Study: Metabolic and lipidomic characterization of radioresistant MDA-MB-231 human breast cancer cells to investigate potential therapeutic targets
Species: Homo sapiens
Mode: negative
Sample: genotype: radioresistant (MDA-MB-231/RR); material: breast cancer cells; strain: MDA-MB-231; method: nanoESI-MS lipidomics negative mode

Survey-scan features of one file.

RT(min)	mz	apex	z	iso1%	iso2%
1.30	783.9	4.0e3	-	-	-
1.30	819.6	3.6e3	-	-	-
1.30	1041.8	2.7e3	1	91	-
1.30	790.4	6.0e3	1	51	-
1.30	819.5	4.0e3	-	-	-
1.30	1065.5	3.5e3	-	-	-
1.30	1067.2	3.0e3	-	-	-
1.30	596.6	3.0e3	-	-	-
1.30	790.8	2.7e3	1	68	-
1.30	761.0	6.4e3	-	-	-
1.30	509.0	5.9e3	-	-	-
1.30	587.9	5.6e3	-	-	-
1.30	590.2	5.5e3	-	-	-
1.30	511.0	5.0e3	-	-	-
1.30	606.2	4.7e3	-	-	-
1.30	539.6	4.4e3	-	-	-
1.30	834.4	3.7e3	-	-	-
1.30	635.0	3.2e3	-	-	-
1.30	1063.7	2.9e3	-	-	-
1.30	553.0	2.8e3	-	-	-
1.31	614.4	4.9e3	-	-	-
1.31	633.1	3.9e3	-	-	-
1.31	775.7	3.6e3	-	-	-
1.31	792.4	3.4e3	-	-	-
1.31	582.4	7.2e3	-	-	-
1.31	718.6	6.3e3	-	-	-
1.31	613.8	5.1e3	-	-	-
1.31	540.1	3.6e3	-	-	-
1.31	776.5	3.6e3	-	-	-
1.31	576.0	4.5e3	-	-	-
1.31	533.8	3.0e3	-	-	-
1.31	640.6	2.7e3	-	-	-
1.31	1037.0	2.7e3	-	-	-
1.31	577.9	6.8e3	-	-	-
1.31	607.2	6.3e3	-	-	-
1.31	784.8	5.1e3	-	-	-
1.31	863.7	4.9e3	-	-	-
1.31	1068.8	3.1e3	-	-	-
1.31	1039.2	2.9e3	-	-	-
1.31	744.7	2.8e3	-	-	-
